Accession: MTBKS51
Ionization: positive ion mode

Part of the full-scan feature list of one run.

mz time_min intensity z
700.673 15.37 5.2e1 -
472.383 15.37 4.7e1 -
692.714 15.37 4.6e1 -
487.390 15.38 9.0e1 -
401.296 15.38 8.3e1 -
441.425 15.38 5.3e1 -
354.300 15.38 4.0e1 -
630.590 15.39 1.3e2 -
396.346 15.39 9.8e1 -
422.373 15.39 9.8e1 -
440.426 15.39 9.7e1 -
623.620 15.39 9.0e1 -
411.363 15.39 8.1e1 -
433.357 15.39 8.1e1 -
649.652 15.39 6.8e1 -
458.363 15.39 5.3e1 -
412.394 15.39 5.2e1 -
351.273 15.39 4.5e1 -
383.348 15.39 4.3e1 -
432.358 15.39 4.3e1 -
610.615 15.40 1.4e2 -
479.436 15.40 1.3e2 -
243.893 15.40 1.2e2 -
581.578 15.40 1.1e2 -
503.435 15.40 9.4e1 -
489.425 15.40 8.5e1 -
635.627 15.40 8.5e1 -
455.442 15.40 8.3e1 -
448.389 15.40 8.2e1 -
473.376 15.40 7.3e1 -
659.519 15.40 7.3e1 -
613.539 15.40 6.9e1 -
647.634 15.40 6.9e1 -
657.607 15.40 5.8e1 -
357.262 15.40 5.5e1 -
338.344 15.40 5.5e1 -
313.913 15.40 5.2e1 -
673.653 15.40 4.7e1 -
352.301 15.40 4.5e1 -
502.437 15.41 1.4e2 -
531.467 15.41 1.3e2 -
335.285 15.41 8.9e1 -
477.419 15.41 8.8e1 -
425.383 15.41 6.7e1 -
555.569 15.41 6.5e1 -
486.504 15.41 5.2e1 -
700.550 15.41 5.0e1 -
472.391 15.41 5.0e1 -
431.337 15.41 4.4e1 -
429.319 15.41 4.2e1 -
636.636 15.42 1.3e2 -
498.407 15.42 1.1e2 -
638.648 15.42 9.8e1 -
815.486 15.42 8.2e1 -
616.470 15.42 7.2e1 -
568.487 15.42 7.1e1 -
447.374 15.42 7.0e1 -
625.525 15.42 5.3e1 -
486.396 15.42 5.1e1 -
471.372 15.42 4.7e1 -
440.362 15.42 1.3e2 -
489.417 15.42 1.0e2 -
654.592 15.42 7.9e1 -
379.312 15.42 6.1e1 -
380.337 15.42 5.9e1 -
397.357 15.42 5.1e1 -
625.659 15.42 5.1e1 -
149.030 15.42 4.9e1 -
521.487 15.43 1.7e2 -
549.523 15.43 1.7e2 -
678.686 15.43 7.5e1 -
494.821 15.43 4.3e1 -
414.406 15.43 4.2e1 -
598.538 15.44 1.6e2 -
545.487 15.44 1.0e2 -
595.600 15.44 9.8e1 -
396.341 15.44 9.4e1 -
670.617 15.44 9.1e1 -
485.384 15.44 7.7e1 -
555.468 15.44 6.7e1 -
696.635 15.44 6.6e1 -
569.490 15.44 5.3e1 -
444.359 15.44 4.2e1 -
822.555 15.44 4.1e1 -
186.988 15.45 1.6e2 -
568.574 15.45 1.6e2 -
529.446 15.45 1.3e2 -
587.532 15.45 1.1e2 -
621.622 15.45 9.2e1 -
746.564 15.45 8.5e1 -
540.448 15.45 8.3e1 -
686.661 15.45 6.8e1 -
471.479 15.45 6.4e1 -
780.523 15.45 4.4e1 -
582.599 15.46 1.4e2 -
617.581 15.46 8.8e1 -
712.642 15.46 7.0e1 -
499.402 15.46 5.9e1 -
778.529 15.46 5.3e1 -
415.314 15.46 4.8e1 -
457.458 15.46 4.6e1 -
698.625 15.47 8.3e1 -
666.689 15.47 6.7e1 -
419.341 15.47 6.5e1 -
597.610 15.47 6.4e1 -
457.353 15.47 5.8e1 -
616.453 15.47 5.1e1 -
673.653 15.47 5.0e1 -
539.535 15.48 1.6e2 -
624.640 15.48 1.1e2 -
629.581 15.48 6.6e1 -
569.582 15.48 6.6e1 -
434.368 15.48 6.4e1 -
380.331 15.48 5.8e1 -
612.643 15.48 5.0e1 -
458.361 15.48 4.9e1 -
452.416 15.48 1.7e2 -
271.280 15.48 1.3e2 1
479.444 15.48 1.2e2 -
603.559 15.48 9.6e1 -
474.402 15.48 8.3e1 -
513.418 15.48 7.8e1 -
459.357 15.48 7.6e1 -
641.566 15.48 6.4e1 -
790.584 15.48 6.1e1 -
514.543 15.48 6.0e1 -
428.418 15.48 5.6e1 -
245.886 15.48 5.2e1 -
363.282 15.48 5.1e1 -
644.487 15.48 5.0e1 -
494.813 15.48 4.6e1 -
464.423 15.49 1.5e2 -
141.965 15.49 1.3e2 -
623.625 15.49 8.6e1 -
473.383 15.49 7.0e1 -
677.665 15.49 6.7e1 -
241.894 15.49 4.1e1 -
395.346 15.49 3.9e1 -
542.456 15.50 1.6e2 -
511.507 15.50 1.6e2 -
483.475 15.50 1.4e2 -
659.620 15.50 7.4e1 -
471.474 15.50 6.8e1 -
679.687 15.50 4.5e1 -
393.323 15.50 4.2e1 -
444.354 15.50 4.0e1 -
648.635 15.51 1.5e2 -
638.660 15.51 9.0e1 -
435.377 15.51 8.9e1 -
411.368 15.51 8.4e1 -
408.366 15.51 8.2e1 -
690.688 15.51 7.8e1 1
446.376 15.51 6.2e1 -
619.439 15.51 4.9e1 -
621.280 15.51 4.1e1 -
553.551 15.52 1.3e2 -
656.594 15.52 1.2e2 -
503.435 15.52 1.1e2 -
702.543 15.52 1.0e2 -
513.517 15.52 9.0e1 -
633.618 15.52 8.6e1 -
690.679 15.52 7.7e1 -
431.353 15.52 4.2e1 -
437.385 15.53 8.5e1 -
454.368 15.53 8.1e1 -
379.307 15.53 7.5e1 -
500.421 15.53 7.5e1 -
433.351 15.53 7.4e1 -
616.467 15.53 6.6e1 -
427.400 15.53 4.7e1 -
531.461 15.53 1.5e2 -
505.455 15.53 1.4e2 -
658.512 15.53 1.3e2 -
589.553 15.53 1.1e2 -
678.681 15.53 1.0e2 -
631.600 15.53 7.5e1 -
702.681 15.53 6.4e1 -
398.370 15.53 4.4e1 -
470.473 15.54 1.6e2 -
366.323 15.54 8.5e1 -
673.642 15.54 6.7e1 -
659.640 15.54 5.6e1 -
457.466 15.54 4.2e1 -
561.521 15.55 1.7e2 -
579.572 15.55 1.5e2 -
483.467 15.55 1.2e2 -
612.540 15.55 1.2e2 -
656.606 15.55 9.4e1 -
335.283 15.55 9.0e1 -
439.394 15.55 7.6e1 -
426.405 15.55 7.2e1 -
472.487 15.55 5.5e1 -
605.577 15.56 1.4e2 -
650.654 15.56 1.3e2 -
423.362 15.56 1.1e2 -
666.663 15.56 9.0e1 -
440.434 15.56 7.7e1 -
443.341 15.56 6.6e1 -
624.538 15.56 6.4e1 -
702.693 15.56 6.1e1 -
